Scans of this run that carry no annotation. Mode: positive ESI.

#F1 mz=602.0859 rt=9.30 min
mz,intensity
81.032,100
117.092,92
389.254,74
175.133,70
244.165,70
215.148,59
380.245,48
302.208,47
233.172,46
273.190,44

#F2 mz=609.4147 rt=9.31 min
mz,intensity
609.415,100
117.091,4
267.180,4
175.133,3
247.829,3
215.145,3
233.177,3
305.874,2
99.080,2
186.126,2

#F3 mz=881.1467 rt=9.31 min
mz,intensity
117.090,100
175.133,76
233.177,62
291.215,48
204.155,43
101.095,38
99.080,35
115.075,34
108.085,34
157.124,33

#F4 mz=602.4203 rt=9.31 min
mz,intensity
389.250,100
215.144,95
81.031,85
117.090,75
186.126,73
273.188,72
244.167,66
505.342,65
247.830,63
267.183,63

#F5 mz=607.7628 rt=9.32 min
mz,intensity
267.178,100
563.381,83
81.033,78
247.829,63
447.292,59
186.124,51
505.338,48
215.151,45
467.308,44
101.095,41

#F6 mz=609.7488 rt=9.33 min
mz,intensity
609.748,100
186.126,7
305.872,4
81.030,4
117.090,4
99.080,3
563.374,3
247.831,3
244.164,3
447.294,3

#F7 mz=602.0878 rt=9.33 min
mz,intensity
244.167,100
447.296,98
175.133,94
247.832,83
117.090,80
186.123,71
81.030,62
267.178,61
99.080,59
389.247,59

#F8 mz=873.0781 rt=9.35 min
mz,intensity
873.081,100
870.099,31
870.607,23
87.044,16
871.098,12
850.073,7
849.570,7
850.585,6
99.079,4
287.182,3

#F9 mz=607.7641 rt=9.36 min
mz,intensity
267.179,100
389.252,71
186.125,63
604.409,62
117.090,57
563.378,55
505.330,52
325.220,50
447.290,48
438.283,46

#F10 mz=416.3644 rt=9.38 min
mz,intensity
416.364,100
151.075,54
191.106,12
150.068,9
152.081,5
177.091,5
205.123,4
164.083,2
192.110,2
135.081,2

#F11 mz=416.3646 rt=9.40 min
mz,intensity
416.364,100
151.075,45
150.068,7
191.106,7
152.080,4
177.093,3
192.110,3
123.079,2
205.121,2
165.091,1

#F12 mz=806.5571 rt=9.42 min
mz,intensity
806.561,100
804.587,23
804.077,15
802.618,14
157.120,10
233.183,10
635.468,10
101.071,9
803.625,8
264.183,7

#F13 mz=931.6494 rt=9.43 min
mz,intensity
931.648,100
929.670,27
929.167,15
928.651,10
101.071,6
929.092,5
81.030,5
389.249,5
927.627,5
563.375,4

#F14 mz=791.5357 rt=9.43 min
mz,intensity
791.537,100
789.556,29
789.061,26
157.121,18
99.078,15
768.528,11
787.556,11
87.045,10
445.235,9
371.240,8

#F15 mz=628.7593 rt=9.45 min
mz,intensity
628.761,100
117.091,13
438.292,9
227.809,9
81.032,9
313.197,8
627.102,7
438.797,6
625.495,6
563.374,6

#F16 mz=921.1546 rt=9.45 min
mz,intensity
117.089,100
244.167,67
99.081,59
233.176,48
789.994,47
175.132,45
87.044,44
115.077,43
101.095,35
679.463,31

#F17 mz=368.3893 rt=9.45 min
mz,intensity
368.388,100
366.137,32
355.069,3
102.089,3
85.065,2
299.322,2
147.116,2
311.059,2
75.045,1
111.079,1

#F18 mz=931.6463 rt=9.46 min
mz,intensity
931.647,100
929.164,22
929.667,20
928.156,5
928.657,5
117.091,3
621.429,3
505.328,3
175.134,3
87.045,2

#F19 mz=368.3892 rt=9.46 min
mz,intensity
368.387,100
366.140,19
116.112,1
102.090,1
365.161,1
331.193,1
129.069,1
233.222,1
355.235,1
109.095,1

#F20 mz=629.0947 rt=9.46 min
mz,intensity
629.094,100
389.252,11
505.331,8
627.453,8
313.201,6
625.476,6
81.028,6
627.502,6
175.130,5
157.123,5

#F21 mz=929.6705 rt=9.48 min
mz,intensity
929.671,100
737.509,36
621.424,35
505.327,25
853.589,23
927.702,23
175.134,23
563.383,22
795.538,21
87.044,21

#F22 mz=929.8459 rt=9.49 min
mz,intensity
929.845,100
928.338,23
621.539,18
175.166,16
737.644,13
853.746,12
795.703,12
389.323,10
447.379,10
563.486,10

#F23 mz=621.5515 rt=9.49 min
mz,intensity
619.484,100
247.877,58
175.166,44
215.182,33
447.376,33
117.113,30
81.046,30
186.158,28
563.487,28
233.218,28

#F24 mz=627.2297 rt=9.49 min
mz,intensity
305.932,100
117.113,69
267.230,67
447.375,51
621.542,51
331.275,51
186.161,50
563.472,45
505.434,43
389.322,41

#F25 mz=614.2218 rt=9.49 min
mz,intensity
175.168,100
108.106,85
117.113,78
215.189,71
137.134,68
87.060,65
233.220,63
447.375,46
166.160,42
195.841,36

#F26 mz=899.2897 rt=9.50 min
mz,intensity
899.293,100
87.060,47
879.264,32
878.764,28
896.807,25
879.759,17
897.324,12
203.165,11
894.794,9
880.290,9

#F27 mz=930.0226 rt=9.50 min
mz,intensity
930.022,100
679.714,15
737.776,14
175.201,14
795.845,14
563.590,13
621.661,12
505.526,12
117.135,10
927.544,9

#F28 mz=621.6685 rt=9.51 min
mz,intensity
619.599,100
117.135,83
175.199,77
247.922,66
81.061,65
273.290,62
438.453,56
186.196,56
447.459,54
351.359,53

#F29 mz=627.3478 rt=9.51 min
mz,intensity
117.135,100
447.464,75
563.592,69
621.652,68
389.396,64
186.192,62
215.230,55
344.696,51
244.255,51
175.198,48

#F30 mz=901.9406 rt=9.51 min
mz,intensity
901.941,100
899.971,30
87.077,17
899.458,15
879.432,10
878.935,7
879.936,4
707.717,2
898.496,2
203.201,2

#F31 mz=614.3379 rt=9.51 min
mz,intensity
117.135,100
175.201,81
233.264,73
108.126,67
505.522,65
87.078,65
244.259,62
166.191,59
137.161,56
99.119,51

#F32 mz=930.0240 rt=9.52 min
mz,intensity
930.024,100
679.717,18
505.523,15
621.657,14
795.847,14
563.588,12
117.136,12
927.042,11
928.520,11
853.904,10

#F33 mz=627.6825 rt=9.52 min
mz,intensity
389.400,100
621.660,97
117.137,91
247.924,86
447.465,86
175.199,78
563.591,74
505.525,62
496.523,57
448.472,52

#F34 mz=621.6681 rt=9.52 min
mz,intensity
117.136,100
247.923,90
186.196,65
619.601,61
619.658,55
81.061,53
467.488,53
389.401,52
505.528,51
447.470,48

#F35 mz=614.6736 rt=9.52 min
mz,intensity
117.136,100
108.127,85
166.191,78
175.197,75
87.078,72
447.462,60
215.227,60
115.118,51
137.159,48
505.530,46

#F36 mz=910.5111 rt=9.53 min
mz,intensity
175.201,100
117.135,83
233.264,60
87.077,40
157.183,39
115.118,32
291.329,28
204.234,26
108.125,25
320.355,23

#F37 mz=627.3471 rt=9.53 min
mz,intensity
117.135,100
186.195,73
267.277,69
621.661,68
247.925,66
380.391,64
233.263,60
305.989,56
175.198,55
447.466,53

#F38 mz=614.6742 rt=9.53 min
mz,intensity
117.136,100
108.126,80
175.198,70
166.190,64
233.263,59
137.160,52
99.117,47
115.118,43
81.062,38
186.195,37

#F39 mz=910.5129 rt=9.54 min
mz,intensity
117.135,100
233.265,60
175.199,58
115.119,42
157.182,40
291.327,36
262.296,34
99.116,32
108.126,29
87.077,29

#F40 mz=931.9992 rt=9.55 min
mz,intensity
932.000,100
930.023,18
929.520,17
563.587,2
737.782,2
621.656,2
679.718,2
505.526,2
795.844,2
680.722,1

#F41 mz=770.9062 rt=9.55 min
mz,intensity
590.774,100
752.893,98
753.893,64
572.759,50
591.782,29
573.760,23
754.897,21
135.170,19
592.782,13
560.747,11

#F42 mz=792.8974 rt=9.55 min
mz,intensity
792.895,100
790.863,4
789.859,3
117.135,2
166.160,2
206.223,2
175.200,2
287.288,2
482.507,2
99.114,2

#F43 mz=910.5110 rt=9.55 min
mz,intensity
117.135,100
175.199,89
233.261,64
108.127,51
291.325,42
157.181,40
101.134,38
99.117,36
115.119,34
349.392,25

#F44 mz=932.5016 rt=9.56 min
mz,intensity
932.502,100
930.025,17
929.522,15
930.527,9
621.652,3
679.718,2
795.843,2
737.784,2
563.587,2
505.526,2

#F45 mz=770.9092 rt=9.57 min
mz,intensity
752.893,100
590.778,69
753.898,63
591.780,41
572.757,37
754.896,20
560.749,18
574.769,14
573.762,14
767.849,10

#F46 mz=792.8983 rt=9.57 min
mz,intensity
792.896,100
789.897,4
789.850,4
166.160,4
117.138,4
157.179,4
790.895,4
233.265,2
99.116,2
482.486,2

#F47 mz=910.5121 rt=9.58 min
mz,intensity
117.135,100
175.199,79
233.264,59
291.326,46
115.119,44
87.077,32
137.159,32
108.127,31
262.295,28
99.118,24

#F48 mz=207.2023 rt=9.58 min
mz,intensity
207.203,100
165.177,69
148.142,19
166.163,16
124.134,13
84.076,8
83.090,6
125.140,4
149.148,3

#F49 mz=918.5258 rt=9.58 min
mz,intensity
117.136,100
273.290,91
302.323,69
621.654,67
175.199,65
679.716,63
505.531,61
244.258,58
737.788,58
795.847,57

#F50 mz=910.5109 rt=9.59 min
mz,intensity
117.135,100
233.264,75
175.199,68
291.327,52
115.119,36
87.076,30
204.232,29
108.125,29
101.133,28
99.118,25

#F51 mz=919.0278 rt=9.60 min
mz,intensity
117.135,100
175.198,79
621.657,72
679.721,70
273.291,68
505.527,66
302.324,62
563.593,61
737.786,60
215.226,58

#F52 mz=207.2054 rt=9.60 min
mz,intensity
207.203,100
165.177,75
148.142,25
166.159,21
124.133,20
125.115,4
83.090,3
150.126,3
165.147,3

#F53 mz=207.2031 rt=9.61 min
mz,intensity
207.203,100
165.176,63
148.143,33
166.160,32
124.133,25
83.091,8
149.148,5
84.078,2
84.040,2
149.036,2

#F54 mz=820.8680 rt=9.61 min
mz,intensity
820.865,100
818.389,32
818.892,29
206.220,12
816.872,8
99.118,7
817.884,7
264.282,6
233.265,6
797.856,6

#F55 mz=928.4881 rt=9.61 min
mz,intensity
928.494,100
737.782,88
563.593,77
621.656,76
447.463,71
911.976,65
505.526,63
853.917,58
175.197,57
907.966,55

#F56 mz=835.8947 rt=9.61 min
mz,intensity
835.899,100
833.910,18
833.413,14
783.496,12
99.115,12
833.446,11
200.204,9
233.263,8
117.134,8
101.135,6

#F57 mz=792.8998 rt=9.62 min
mz,intensity
792.898,100
790.876,3
789.846,3
789.161,3
117.135,2
166.159,2
624.720,2
623.708,2
790.353,1
483.502,1

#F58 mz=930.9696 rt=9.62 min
mz,intensity
930.973,100
928.996,25
928.498,20
563.589,14
795.847,14
679.718,14
621.653,13
505.526,12
737.783,11
447.463,10

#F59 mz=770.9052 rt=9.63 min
mz,intensity
752.887,100
590.773,91
753.893,57
572.754,37
591.785,26
573.762,18
754.900,15
87.078,12
574.775,11
768.897,9

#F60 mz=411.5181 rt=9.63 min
mz,intensity
123.165,100
175.175,81
121.153,54
243.266,54
189.226,52
229.247,49
147.095,46
149.185,46
81.097,44
134.152,43

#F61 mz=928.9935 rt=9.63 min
mz,intensity
928.995,100
908.459,52
621.651,46
563.590,41
87.077,39
927.028,33
505.532,32
907.977,31
447.463,27
679.715,26

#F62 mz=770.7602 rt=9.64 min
mz,intensity
262.302,100
752.747,87
590.662,59
753.751,50
572.646,25
591.667,22
263.308,17
280.316,14
754.756,12
250.301,11

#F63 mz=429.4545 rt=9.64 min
mz,intensity
429.452,100
165.122,58
427.382,20
205.159,12
177.126,11
163.142,8
166.128,8
191.141,7
164.112,4
247.218,4

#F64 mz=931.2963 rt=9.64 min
mz,intensity
931.299,100
929.341,36
928.821,18
928.318,17
87.060,12
908.295,11
907.792,10
621.538,7
737.648,6
679.590,6

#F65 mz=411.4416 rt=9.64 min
mz,intensity
411.442,100
163.180,15
83.103,15
149.124,10
161.126,9
123.141,8
109.088,7
275.325,6
275.279,6
378.245,6

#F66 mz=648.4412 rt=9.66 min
mz,intensity
648.443,100
337.105,88
338.104,16
646.437,8
302.211,8
81.033,7
621.411,7
247.832,6
117.092,6
505.329,6

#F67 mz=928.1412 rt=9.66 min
mz,intensity
928.141,100
87.043,43
908.121,34
907.616,28
925.669,25
621.418,20
908.623,19
737.499,17
389.250,13
926.171,12

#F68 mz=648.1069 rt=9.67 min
mz,intensity
648.108,100
337.104,42
117.091,9
267.176,6
273.188,4
175.132,4
646.419,3
645.782,3
338.109,3
409.264,3

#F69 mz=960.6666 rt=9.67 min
mz,intensity
960.663,100
958.688,17
958.190,9
957.670,6
792.593,4
117.090,3
621.412,3
911.639,3
563.385,3
679.466,2

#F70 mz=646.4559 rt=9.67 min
mz,intensity
337.105,100
646.449,36
117.090,32
186.124,28
389.251,28
115.077,27
81.030,27
563.386,25
621.426,25
244.165,25

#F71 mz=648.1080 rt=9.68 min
mz,intensity
648.108,100
337.105,33
467.309,5
621.415,4
447.292,4
117.091,4
81.031,3
305.867,3
273.191,3
215.145,3

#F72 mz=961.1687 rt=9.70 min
mz,intensity
961.168,100
959.661,19
958.690,13
958.189,12
959.196,8
505.335,3
447.292,3
621.423,3
795.547,2
563.380,2

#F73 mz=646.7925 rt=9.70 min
mz,intensity
337.105,100
247.831,60
389.251,49
621.420,37
267.180,37
563.379,36
646.793,33
505.332,26
117.088,25
244.166,25

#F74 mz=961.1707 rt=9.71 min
mz,intensity
961.170,100
958.689,18
958.189,15
959.665,13
959.190,11
795.539,3
853.587,2
505.340,2
957.676,2
679.457,2

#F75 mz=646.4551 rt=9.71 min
mz,intensity
337.106,100
621.422,56
215.146,55
247.828,52
117.092,51
175.132,50
447.296,45
186.124,39
563.382,38
389.254,37

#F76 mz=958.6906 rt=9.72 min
mz,intensity
958.690,100
795.549,33
117.090,28
737.499,25
505.337,23
679.456,22
853.581,21
911.632,19
447.290,19
563.376,17

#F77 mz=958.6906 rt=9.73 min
mz,intensity
958.690,100
679.456,16
621.417,14
563.375,13
795.540,12
737.503,11
955.707,10
447.296,10
957.187,9
505.333,9

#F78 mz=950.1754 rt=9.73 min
mz,intensity
946.141,100
117.090,85
946.645,80
175.132,66
945.641,59
244.166,48
233.174,40
447.292,40
101.095,36
679.458,36

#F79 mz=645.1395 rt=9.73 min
mz,intensity
117.090,100
247.830,93
186.124,93
563.378,85
621.418,85
447.296,84
505.330,72
81.031,69
467.310,68
409.265,68

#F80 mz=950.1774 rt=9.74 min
mz,intensity
946.144,100
946.644,51
117.090,49
175.135,46
679.459,38
99.080,37
945.645,34
244.167,34
233.175,33
115.073,33

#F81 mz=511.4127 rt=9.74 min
mz,intensity
511.410,100
142.937,53
227.141,30
509.513,24
254.249,16
282.282,16
509.600,11
101.102,8
508.571,8
337.238,7

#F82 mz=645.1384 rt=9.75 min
mz,intensity
505.333,100
563.372,92
447.291,91
389.250,82
267.177,82
621.423,81
247.826,77
99.080,71
438.291,71
273.186,66

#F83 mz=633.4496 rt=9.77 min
mz,intensity
631.491,100
108.086,96
233.176,95
175.133,87
137.106,85
117.090,78
87.044,62
115.075,56
215.150,55
319.185,55

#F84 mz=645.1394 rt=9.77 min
mz,intensity
117.091,100
621.416,83
267.179,78
505.333,66
389.251,62
563.372,59
438.289,57
248.165,54
409.267,54
325.220,53

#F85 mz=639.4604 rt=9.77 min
mz,intensity
447.293,100
389.248,98
247.830,94
505.333,89
186.123,87
117.092,81
233.173,79
175.133,58
409.267,58
302.209,56

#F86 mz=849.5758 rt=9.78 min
mz,intensity
849.574,100
847.595,25
677.515,16
679.527,16
678.522,14
847.099,14
827.079,9
680.521,9
846.572,7
847.917,7

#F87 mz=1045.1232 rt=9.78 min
mz,intensity
960.667,100
961.166,85
961.671,61
962.164,26
960.147,11
962.682,10
963.172,8
959.651,5
961.052,4
1040.694,3

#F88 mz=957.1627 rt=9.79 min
mz,intensity
679.463,100
563.374,99
853.586,92
737.504,89
447.296,86
795.544,85
957.167,81
621.416,78
117.090,62
175.133,60

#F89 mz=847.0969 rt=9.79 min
mz,intensity
677.507,100
844.580,71
844.054,68
843.574,66
678.520,57
847.099,57
845.114,51
679.524,48
680.518,42
845.594,34

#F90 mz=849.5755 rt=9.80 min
mz,intensity
849.575,100
679.530,46
847.600,30
847.104,26
87.044,18
845.595,17
826.571,12
397.268,11
680.523,11
846.574,10

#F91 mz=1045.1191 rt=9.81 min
mz,intensity
961.168,100
960.662,96
961.668,56
962.171,25
959.633,22
960.156,17
962.667,11
960.567,5
963.180,4
880.664,4

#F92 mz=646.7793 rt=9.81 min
mz,intensity
337.107,100
117.090,98
621.419,92
267.178,90
447.295,86
563.379,85
505.337,78
247.829,76
186.126,74
305.872,70

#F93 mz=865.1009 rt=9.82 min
mz,intensity
865.101,100
862.120,29
863.573,27
861.582,16
860.906,13
861.244,11
862.641,11
863.119,7
786.533,7
861.950,6

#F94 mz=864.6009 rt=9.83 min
mz,intensity
864.603,100
860.920,36
862.630,22
862.126,18
860.588,18
861.609,13
87.041,8
861.562,8
860.240,8
117.091,7

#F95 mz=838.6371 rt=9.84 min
mz,intensity
838.644,100
157.124,20
836.567,19
677.517,18
835.582,17
397.273,14
784.211,12
783.876,10
203.132,10
264.184,10

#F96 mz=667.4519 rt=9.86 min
mz,intensity
667.457,100
365.136,9
117.091,8
665.474,8
267.179,7
664.475,7
87.044,7
665.803,7
186.125,6
215.143,5

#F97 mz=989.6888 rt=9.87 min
mz,intensity
989.686,100
987.208,17
987.706,16
960.664,7
961.159,6
795.558,5
986.196,5
117.094,5
505.340,4
986.723,4

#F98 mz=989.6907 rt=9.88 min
mz,intensity
989.688,100
987.715,14
986.691,7
987.222,7
986.208,6
960.639,5
87.045,4
175.133,4
447.294,4
911.631,4

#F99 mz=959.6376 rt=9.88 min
mz,intensity
959.642,100
957.667,22
957.155,17
87.043,15
936.640,13
937.138,12
563.377,7
175.134,7
853.576,7
795.547,6

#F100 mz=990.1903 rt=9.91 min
mz,intensity
990.187,100
988.675,21
987.710,16
987.210,13
988.209,11
986.687,5
737.499,4
117.091,3
389.252,3
621.427,3

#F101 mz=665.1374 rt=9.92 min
mz,intensity
117.089,100
215.144,94
389.254,90
663.459,80
505.333,67
621.419,64
660.127,62
267.177,59
467.311,56
273.190,54

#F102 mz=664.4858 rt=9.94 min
mz,intensity
563.376,100
117.090,94
447.296,76
621.420,71
175.133,69
438.288,62
305.871,59
99.080,56
505.335,53
273.187,52

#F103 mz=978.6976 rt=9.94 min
mz,intensity
974.666,100
975.163,75
975.669,66
976.163,33
117.091,28
175.131,19
99.080,11
951.674,11
244.169,10
621.424,10

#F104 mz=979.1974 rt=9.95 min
mz,intensity
975.162,100
975.663,63
974.663,50
976.171,45
117.090,37
244.166,29
233.173,25
87.044,24
175.135,20
621.421,20

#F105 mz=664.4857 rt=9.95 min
mz,intensity
447.295,100
505.338,96
117.091,91
621.419,78
305.870,70
99.079,60
438.287,58
215.147,51
563.376,50
467.308,48

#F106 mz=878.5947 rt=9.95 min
mz,intensity
878.598,100
876.622,28
876.118,21
856.093,9
101.069,7
874.583,7
874.621,7
857.602,5
875.636,5
365.136,5

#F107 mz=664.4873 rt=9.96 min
mz,intensity
117.091,100
447.294,90
389.253,79
563.373,74
325.220,73
305.871,72
621.416,70
215.145,68
467.311,59
438.286,57

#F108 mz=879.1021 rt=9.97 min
mz,intensity
879.098,100
876.120,30
876.631,20
855.598,15
877.127,11
81.033,9
857.095,8
875.617,7
99.078,6
874.623,5

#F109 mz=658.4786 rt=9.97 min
mz,intensity
389.250,100
447.292,94
409.269,87
117.090,87
467.309,78
175.132,77
438.288,70
267.179,67
186.126,63
305.870,57

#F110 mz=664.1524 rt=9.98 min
mz,intensity
186.124,100
117.091,98
215.147,76
267.181,72
438.290,70
247.831,69
305.872,66
467.306,65
244.166,63
389.254,62

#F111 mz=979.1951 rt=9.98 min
mz,intensity
975.163,100
975.669,73
273.186,67
117.091,62
621.424,58
679.469,55
795.536,53
974.664,52
175.132,50
976.170,45

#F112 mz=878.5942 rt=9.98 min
mz,intensity
878.599,100
876.116,30
876.625,28
856.089,18
855.593,12
874.119,8
875.640,7
875.607,7
875.090,6
856.604,6

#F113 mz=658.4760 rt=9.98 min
mz,intensity
467.311,100
117.092,89
99.081,83
267.179,76
81.031,70
447.294,67
247.830,65
175.135,55
409.268,53
186.126,47

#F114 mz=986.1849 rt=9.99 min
mz,intensity
986.190,100
87.043,44
621.416,42
737.502,34
795.541,33
563.368,28
853.590,27
679.459,25
505.333,25
966.168,23

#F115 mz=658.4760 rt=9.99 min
mz,intensity
438.287,100
447.294,71
186.123,68
247.831,67
117.092,65
248.164,58
267.177,53
409.270,52
157.123,49
621.418,49

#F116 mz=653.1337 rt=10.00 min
mz,intensity
337.105,100
338.111,21
175.133,13
108.084,10
99.079,9
166.129,9
369.241,8
447.287,8
117.090,8
157.123,7

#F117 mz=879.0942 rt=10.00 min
mz,intensity
879.096,100
876.112,34
876.645,28
855.589,15
877.120,15
157.124,13
235.161,9
821.534,8
856.100,8
875.127,7

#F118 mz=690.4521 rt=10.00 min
mz,intensity
667.457,100
667.789,69
668.130,61
687.132,34
687.470,26
403.245,25
686.784,23
687.508,22
668.467,18
87.042,12

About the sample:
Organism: Homo sapiens
Acquired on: maXis
Material: feces
Data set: Danone fermentation study
